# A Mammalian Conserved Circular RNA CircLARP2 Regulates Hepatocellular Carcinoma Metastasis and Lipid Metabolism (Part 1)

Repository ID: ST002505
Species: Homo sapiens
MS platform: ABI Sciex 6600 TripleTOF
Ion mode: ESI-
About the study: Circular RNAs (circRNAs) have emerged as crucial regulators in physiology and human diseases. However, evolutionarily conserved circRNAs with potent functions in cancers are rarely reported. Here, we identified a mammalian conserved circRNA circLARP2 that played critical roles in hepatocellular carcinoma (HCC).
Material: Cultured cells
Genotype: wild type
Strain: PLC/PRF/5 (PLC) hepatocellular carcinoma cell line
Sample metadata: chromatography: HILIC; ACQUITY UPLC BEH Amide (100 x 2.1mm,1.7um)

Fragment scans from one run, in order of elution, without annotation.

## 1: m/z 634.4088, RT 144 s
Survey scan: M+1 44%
Peak m/z = 171.1027,196.0355,253.2175,255.2361,281.2451,282.2498,478.3098,480.3032
Abund = 100,14,57,43,43,14,14,28

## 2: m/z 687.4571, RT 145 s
Peak m/z = 78.9576,168.0415,201.1123,201.1262,227.2005,253.2175,254.2202,255.2249,255.2384,281.2404,282.2498,423.2428,480.3001,500.2517,605.3352,664.3915,665.3987
Abund = 16,16,100,63,32,79,32,32,48,32,16,32,16,16,16,79,16

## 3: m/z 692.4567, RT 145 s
Peak m/z = 201.1043,227.1878,228.2098,229.1384,229.1575,253.2064,253.2242,255.2317,256.2383,281.2569,605.3560,633.3682,664.4024,687.4640,687.5340,688.4702,688.5033,688.5217,692.4503
Abund = 9,9,18,9,18,18,9,27,9,18,9,9,27,27,93,18,9,18,100

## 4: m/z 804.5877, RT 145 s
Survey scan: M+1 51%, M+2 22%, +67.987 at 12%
Peak m/z = 241.2196,253.2220,255.2317,267.2289,281.2545,327.2276,688.4775,688.5291,722.4976,730.5533,731.5754,744.5389,745.5131,762.5130,763.4949
Abund = 3,5,10,5,6,9,8,6,3,100,5,11,3,21,3

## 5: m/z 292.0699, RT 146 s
Peak m/z = 124.0509,292.0739
Abund = 100,33

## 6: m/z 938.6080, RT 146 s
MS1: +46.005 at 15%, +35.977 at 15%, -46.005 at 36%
Peak m/z = 179.0315,180.0331,181.0357,716.4783,716.5385,744.5349,744.5503,744.5886,756.5607,784.5220,790.5393,790.5749,802.5395,808.4576,808.4935,808.5615,876.5178,876.5386,876.5885,876.6259,877.4749,938.5992
Abund = 69,27,14,41,68,27,55,14,14,14,14,41,14,14,14,14,41,27,14,14,14,100

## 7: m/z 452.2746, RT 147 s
Peak m/z = 61.9906,152.9989,227.1941,255.2204,255.2338,338.2873,382.2655,416.2072
Abund = 50,100,50,50,100,50,50,50

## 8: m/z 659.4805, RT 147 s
Peak m/z = 227.1963,253.2085,255.2204,255.2361,267.2380,281.2356,389.1978,391.2240,405.2325,409.2363,645.4306,645.4771,659.4856
Abund = 100,33,67,100,33,33,33,100,33,33,67,67,67

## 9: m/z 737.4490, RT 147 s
Peak m/z = 61.9850,78.9601,227.2068,253.2130,255.2383,256.2405,277.2089,301.2266,302.2151,302.2297,303.2248,304.2312,452.2673,453.2839,662.4261,662.4804,662.5238,663.4391,663.4717,663.4934,672.4634,672.4853
Abund = 8,8,8,16,39,8,8,23,16,16,82,16,23,16,16,50,16,16,100,31,16,16

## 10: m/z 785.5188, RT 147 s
Peak m/z = 241.2152,253.2130,255.2294,281.2379,283.2350,466.2936,663.4536,700.3111,700.5007,702.4844,702.5477,703.5015,703.5611,714.5350,716.4745,716.5234,737.4779,738.4780,776.5255,776.5568,776.5920,785.5220
Abund = 3,10,3,3,3,3,3,3,3,40,100,7,13,3,3,7,7,7,13,17,13,31

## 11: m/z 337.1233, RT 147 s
Peak m/z = 59.0082,164.0672,223.1774,255.1644,255.2339,264.0548
Abund = 50,100,100,50,100,50

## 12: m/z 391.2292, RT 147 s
Peak m/z = 61.9939,74.0000,165.0532,169.1015,192.0426,192.0543,255.2317
Abund = 100,25,25,25,50,50,50

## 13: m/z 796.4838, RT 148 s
Peak m/z = 61.9895,227.1964,227.2091,253.2109,253.2288,255.2339,281.2381,301.2194,327.2327,452.2675,688.4739,688.5661,689.4771,689.4993,714.4978,715.5123,744.5276,744.5621,746.5457,746.5726,762.4976,796.4769
Abund = 5,5,5,10,5,5,5,5,7,7,100,25,5,7,47,7,23,19,14,7,22,7

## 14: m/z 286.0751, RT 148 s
Peak m/z = 158.0579,204.0662,243.0651
Abund = 100,50,50

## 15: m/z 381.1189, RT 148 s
Peak m/z = 59.0168,186.0901,217.0010,221.1564,226.0477,235.1413,311.1548,311.1647,337.2751,381.1237
Abund = 100,50,50,50,50,50,100,100,50,100

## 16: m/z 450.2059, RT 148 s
Peak m/z = 59.0147,61.9884,78.9589,117.9538,130.0853,149.0619,156.0206,165.0532,169.0997,174.0599,189.0653,199.0254,215.0741,223.0116,253.2198,255.1060,260.0764,284.0089,287.1481,288.1371,291.0975,337.2828
Abund = 25,100,75,50,25,100,25,25,75,25,50,50,25,25,100,50,50,25,100,25,25,50

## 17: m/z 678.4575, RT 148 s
Peak m/z = 78.9576,192.0465,227.2006,228.2099,243.2272,391.2159,451.2431,538.2421,661.4359
Abund = 50,50,100,50,50,50,50,50,100

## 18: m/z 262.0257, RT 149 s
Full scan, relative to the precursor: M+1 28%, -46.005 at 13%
Peak m/z = 63.9654,72.9929,79.9571,87.0064,158.0596,204.0602
Abund = 50,50,100,50,50,50

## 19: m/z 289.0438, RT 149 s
Peak m/z = 41.9996,59.0093,61.9884,71.9963,74.0108,91.0606,128.0468,158.0561,171.0604,186.0517,192.0484,199.0392,204.0602,204.0742
Abund = 7,7,34,21,100,7,7,7,27,7,21,7,14,7

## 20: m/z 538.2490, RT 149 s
Peak m/z = 59.0168,61.9906,158.8024,187.0958,227.0692,255.2361,464.2902,464.3114
Abund = 33,33,33,67,100,33,33,67

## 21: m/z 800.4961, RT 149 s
Peak m/z = 227.1963,241.2196,253.2198,255.2361,281.2451,474.2405,674.4984,676.4193,676.4667,676.4923,676.5362,690.4735,715.5009,718.5184,718.5485,726.4384,726.5406,726.5748,740.5148,742.5006,742.5274,782.5477
Abund = 60,40,40,20,40,20,20,20,100,100,80,20,40,60,20,20,100,20,20,20,40,20

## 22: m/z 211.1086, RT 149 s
Peak m/z = 85.0645,111.0502,121.0303,129.0616
Abund = 100,100,100,100

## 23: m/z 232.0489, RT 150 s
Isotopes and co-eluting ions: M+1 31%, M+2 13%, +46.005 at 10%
Peak m/z = 61.9884,118.0270,118.0393,119.0382,134.0137,146.0272,161.0324,189.0324,189.0478
Abund = 100,33,33,67,33,33,67,33,67

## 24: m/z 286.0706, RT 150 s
Peak m/z = 61.9928,147.0427,158.0561,186.0517,198.0631,204.0602
Abund = 100,50,50,50,50,100

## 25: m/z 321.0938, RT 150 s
Peak m/z = 46.9954,59.0168,61.9862,102.0423,148.0429
Abund = 100,100,50,50,50

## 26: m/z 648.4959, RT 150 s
Peak m/z = 185.1195,213.1885,227.2027,227.2132,255.2384,648.4865
Abund = 100,50,50,50,50,50

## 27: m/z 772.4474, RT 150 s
Peak m/z = 227.1984,253.2220,255.2159,281.2451,282.2569,283.2422,283.2611,301.2071,307.2558,327.2225,327.2352,662.4624,663.4827,687.4639,690.4735,690.5031,714.4864,714.5089,736.4634,736.4938,736.5320,770.0939
Abund = 17,8,4,35,21,8,13,4,4,13,8,100,17,8,8,8,8,13,13,8,8,8

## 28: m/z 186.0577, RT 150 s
Peak m/z = 59.0136
Abund = 100

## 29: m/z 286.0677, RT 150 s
Peak m/z = 158.0578
Abund = 100

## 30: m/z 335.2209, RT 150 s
Peak m/z = 59.0168,61.9884,74.0084,76.0041,99.0050,147.0307,165.0513,192.9413,193.0506,194.0476,265.0534,289.0488,335.2240
Abund = 10,20,30,100,10,10,10,10,20,40,20,10,40

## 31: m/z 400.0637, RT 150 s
Peak m/z = 61.9917,61.9939,74.0120,141.0194,169.0978,194.0417,227.0650,281.1790,315.0907,337.1305,354.0296
Abund = 100,33,67,67,33,33,33,33,33,33,33

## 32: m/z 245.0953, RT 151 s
Peak m/z = 59.0114,61.9873,74.0205,74.0277,118.0301,208.9404
Abund = 50,50,50,100,50,100

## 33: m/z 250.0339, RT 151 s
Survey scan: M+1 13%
Peak m/z = 61.9873,103.0554,132.0107,147.0478,178.0533
Abund = 100,27,13,40,40

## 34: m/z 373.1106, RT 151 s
Peak m/z = 59.0114,62.9613,74.0253,111.0501,227.0713,237.1883,241.0646,263.1809,295.1968
Abund = 100,33,33,33,100,33,67,33,33

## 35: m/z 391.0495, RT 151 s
Peak m/z = 59.0147,61.9873,74.0048,171.0567,192.0484,249.9968
Abund = 18,18,27,9,100,9

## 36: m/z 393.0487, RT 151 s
Peak m/z = 59.0125,74.0084,174.0506,192.0542,289.0990
Abund = 20,80,20,100,20

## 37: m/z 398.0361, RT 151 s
Peak m/z = 61.9884,98.0246,192.0426,352.0468
Abund = 67,33,33,100

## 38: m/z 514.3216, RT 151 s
Peak m/z = 61.9873,192.0484,226.0434
Abund = 100,50,50

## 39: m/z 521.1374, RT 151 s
Peak m/z = 74.0072,192.0484,256.2225,289.0918,436.2806
Abund = 25,100,25,25,25

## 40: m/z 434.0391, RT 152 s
Peak m/z = 59.0115,61.9895,74.0085,94.9250,116.9048,128.0103,130.0870,171.0551,192.0505,196.0455,349.0874,373.1668,375.0448,380.2603
Abund = 9,34,26,9,9,9,9,9,100,9,9,9,9,9

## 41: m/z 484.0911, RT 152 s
Peak m/z = 42.0015,74.0049,119.9492,128.0135,141.0212,152.9939,171.0587,192.0505,256.2273,256.2408,289.1017,320.9621,343.0440,484.0958
Abund = 11,11,6,100,6,6,6,41,11,6,17,6,6,6

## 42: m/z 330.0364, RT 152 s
Peak m/z = 71.9880,74.0097
Abund = 100,100

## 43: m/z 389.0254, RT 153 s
Peak m/z = 59.0147,61.9895,87.0078,165.0388,174.0507,198.8888,204.0583
Abund = 100,50,50,50,50,50,50

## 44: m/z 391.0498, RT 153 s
Peak m/z = 61.9873,74.0085,87.0078,171.0569,192.0544,289.1017
Abund = 13,76,7,7,100,7

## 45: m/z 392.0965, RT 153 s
Peak m/z = 61.9862,61.9962,74.0085,143.9952,158.0633,171.0569,192.0486,193.0430,204.0603
Abund = 50,25,50,25,25,50,100,50,50

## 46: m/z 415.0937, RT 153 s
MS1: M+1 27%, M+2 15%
Peak m/z = 59.0147,74.0061,74.0302,119.9446,171.0606,192.0505,193.0625,274.0505,337.2805,337.2934
Abund = 20,79,20,10,20,100,10,10,20,10

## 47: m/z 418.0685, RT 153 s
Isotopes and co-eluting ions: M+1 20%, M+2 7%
Peak m/z = 45.9923,61.9895,74.0073,171.0606,175.0607,192.0486,255.1219,267.9095,277.0173,289.1041,290.1036
Abund = 2,26,92,12,2,100,2,2,5,5,2

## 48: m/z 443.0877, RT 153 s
Peak m/z = 61.9917,74.0073,128.0024,171.0551,192.0505,193.0430,289.0993,397.0323,409.2992
Abund = 10,21,10,10,100,10,21,10,10

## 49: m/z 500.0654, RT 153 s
Peak m/z = 59.0147,61.9906,119.9446,192.0466,196.0317,303.2300,418.3057
Abund = 33,67,33,33,33,100,33

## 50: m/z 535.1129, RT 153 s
Peak m/z = 61.9873,192.0525,201.0048,201.0228,281.2524,303.2300,355.0565
Abund = 50,100,50,100,50,100,50

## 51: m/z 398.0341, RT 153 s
Peak m/z = 61.9895,87.0091,352.0366,352.0471,353.0417
Abund = 33,33,100,100,33

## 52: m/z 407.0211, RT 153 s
Peak m/z = 59.0126,74.0085,79.9559,116.9701,128.0071,152.9991,160.9719,174.0247,179.0373,192.0486,215.0021,226.0352,282.0635
Abund = 100,33,33,33,33,33,33,33,33,67,33,33,33

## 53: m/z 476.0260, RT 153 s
Peak m/z = 61.9807,61.9917,119.9476,121.9410,128.0135,192.0446,279.2364,281.0638,283.2613,289.0992,301.1073,389.1344
Abund = 33,100,100,33,33,67,33,33,100,67,33,33

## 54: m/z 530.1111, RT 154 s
Peak m/z = 61.9873,174.0563,192.0466,196.0395,222.1124,255.2296,259.9088,279.2200,283.2542,305.2274,305.2568,343.9633,356.0739,391.0521,457.0735,472.9932,480.2973,480.3189,486.0918
Abund = 25,25,50,25,25,75,25,25,25,25,75,25,25,25,50,25,25,100,50

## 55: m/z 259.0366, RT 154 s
Peak m/z = 42.0006,61.9851,61.9917,71.9916,74.0085,74.0242,94.9811,106.0395,117.0354,121.0319,128.0484,176.9265,181.1341,199.1762,244.0278
Abund = 33,67,33,67,67,67,67,33,33,33,33,33,100,33,33

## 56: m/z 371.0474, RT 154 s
Peak m/z = 59.0147,61.9873,119.9476,174.0526,192.0466,223.0180,241.0474
Abund = 100,33,33,33,67,33,33

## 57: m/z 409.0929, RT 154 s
Peak m/z = 59.0179,61.9873,74.0097,92.9299,146.9610,147.0326,147.0462,152.9799,152.9938,165.0587,192.0446,241.0757,255.0882,293.1509,409.0888
Abund = 23,16,16,16,16,8,16,8,16,100,16,23,8,8,8

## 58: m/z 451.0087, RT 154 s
Peak m/z = 61.9840,74.0085,94.9249,128.0103,165.0587,192.0446,192.0622,194.0477,287.1292,288.1467,377.0966
Abund = 33,33,67,33,67,100,33,33,33,67,33

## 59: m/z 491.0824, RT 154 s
Peak m/z = 61.9862,135.9712,146.9661,192.0505,201.0127,281.0403,283.0674,287.1363,290.0078,409.2167
Abund = 50,50,50,100,50,50,50,50,50,50

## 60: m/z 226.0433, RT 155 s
Peak m/z = 42.0024,61.9884,92.0219,107.0359,134.0333,134.0447,164.0313
Abund = 67,100,33,100,33,67,33
